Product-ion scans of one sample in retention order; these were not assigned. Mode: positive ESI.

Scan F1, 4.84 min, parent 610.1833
355.0696  999
285.0095  289
221.0840  256
299.0617  194
281.0510  156
149.0448  148
239.0947  121
400.9839  105
415.0366  101
418.9961  68
266.9984  57
425.3249  55
344.9766  35
167.0550  32
225.0437  21
359.0274  16
489.0534  12
339.0384  12

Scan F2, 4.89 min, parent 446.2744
430.0801  999
383.2156  816
365.1692  630
327.1483  339
401.2694  329
176.9771  323
355.2851  315
233.1210  152
221.0331  146
309.1746  122
277.1973  111
428.2411  82
341.1824  56
325.3100  45
129.0700  45
149.1088  43
337.1134  41
193.1147  39
179.0979  37
342.2323  36
265.1891  32
223.1620  28
151.1289  28
437.0152  28
241.1279  27
295.1365  26
343.1227  25
279.3114  24

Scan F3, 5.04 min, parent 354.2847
103.0449  999
175.0525  693
337.1715  419
336.1560  197
309.1994  196
267.0314  65
318.1989  45
312.9347  43
291.1737  33
308.2172  29
319.3326  25
314.1880  20
295.2636  18
311.7015  18
296.1549  16
304.2166  14
241.2578  12
268.9113  12
266.3101  11
345.9801  11
177.1501  11
137.1078  10

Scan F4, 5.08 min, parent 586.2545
556.3650  999
505.3453  840
568.4951  794
541.4591  647
526.3250  646
523.3412  540
181.0444  427
551.4937  347
121.0188  336
528.1979  293
211.1001  283
554.3537  277
577.9900  266
241.0063  264
239.2377  232
482.1902  227
463.1620  208
466.2459  195
569.4553  194
210.2605  194
496.2224  187
487.2232  157
405.6831  153
403.3013  153
494.3002  150
572.1813  135
477.4611  125
401.3347  107

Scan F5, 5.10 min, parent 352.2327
307.1547  999
289.0338  120
334.2281  117
101.0655  31
113.0766  29
99.1254  28
335.3015  25
123.1430  20
255.0820  19
278.2015  17
131.0835  16
111.0891  15
222.1295  15
306.0810  12
271.1254  11

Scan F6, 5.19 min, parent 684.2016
359.0287  999
341.0178  658
355.0698  589
221.0842  335
429.0886  327
225.0428  313
149.0448  254
285.0096  225
239.0940  139
299.0618  119
281.0521  113
400.9848  96
223.0638  75
475.0000  49
418.9984  40
167.0553  37
295.1041  32
207.0305  27
189.1473  24
305.1242  23
520.5579  23
474.5546  22
325.9500  22
267.0038  22
291.8888  21
184.1220  20
140.1227  17

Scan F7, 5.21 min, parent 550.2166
221.0841  999
149.0448  512
225.0427  507
239.0948  462
299.0614  279
295.1028  233
281.0502  232
369.1223  121
167.0552  92
355.0688  83
147.0659  48
285.0100  32
401.1219  31
468.7362  31
106.8534  30
280.7249  29
199.2054  29
112.1067  29
375.8570  29
154.1380  28
207.2375  27
240.7266  27
312.3328  26
125.9641  25

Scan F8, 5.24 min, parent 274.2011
203.0323  999
201.0165  321
201.0457  109
214.0844  82
196.1118  62
231.0628  60
219.0582  60
256.2625  44
159.0054  41
98.9755  40
171.0174  38
173.1281  38
229.0467  29
159.0422  28
161.0220  28
106.0859  28
235.0623  19
173.9088  18
206.8219  18
269.2130  15

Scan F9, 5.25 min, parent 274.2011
203.0363  999
229.0827  253
257.1179  228
256.1796  162
211.1834  58
239.1115  41
231.1591  33
243.0356  29
201.1895  28
214.0538  26
225.1927  19
144.9646  18
113.0620  17
230.1141  17
242.0415  16
210.0196  16
243.8086  15
238.2600  13
233.7805  13
247.0302  11
173.0915  10

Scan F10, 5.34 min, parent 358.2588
314.1901  999
300.1530  624
341.2104  585
155.1266  407
317.8916  390
342.1667  310
137.0839  272
296.2354  224
282.2227  155
301.2388  132
313.2271  124
138.0718  123
255.1512  113
179.0828  111
299.1919  108
256.2791  106
295.3177  105
318.8563  102
231.0937  99
197.2159  98
317.0147  90
145.1048  89
324.1653  88
116.0179  86
198.1765  84
327.1424  81
323.3176  77
144.1451  74

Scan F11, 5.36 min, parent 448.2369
403.0996  999
385.1747  867
432.2104  835
367.2964  512
141.0727  435
290.2357  406
289.2505  382
430.3244  359
388.3224  291
431.3311  251
418.3300  235
142.0323  196
181.1184  190
223.1129  174
211.1071  165
308.2248  161
318.2265  148
307.2268  143
99.0669  140
85.0914  137
288.2463  134
325.2009  131
193.1129  127
413.1637  122
123.0814  103
265.1887  103
121.0872  96
133.0494  93

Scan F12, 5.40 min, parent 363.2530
247.0757  999
345.2950  556
99.0919  441
265.1984  223
148.8983  152
318.2382  67
327.3046  45
300.0515  44
346.3395  44
215.2731  32
321.9247  31
305.1729  29
243.1300  28
309.1951  27
321.2924  25
153.1806  24
331.1149  24
317.2028  23
187.0960  21
301.1678  21
85.0827  21
255.2881  19
233.2371  18
263.2094  18
319.0650  16
286.9812  16
332.2707  15
247.9305  13

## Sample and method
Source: Mus musculus
Acquired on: LTQ Orbitrap Velos Pro
Preparation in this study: Lung homogenized in ammonium bicarbonate; MPLEx chloroform/methanol extraction, lipid (organic) phase analysed by LC-MS/MS on LTQ Orbitrap Velos Pro, positive mode.
Sample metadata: material: lung; time: 4 days; method: lipidomics LC-MS/MS positive mode, LTQ Orbitrap Velos Pro
Title: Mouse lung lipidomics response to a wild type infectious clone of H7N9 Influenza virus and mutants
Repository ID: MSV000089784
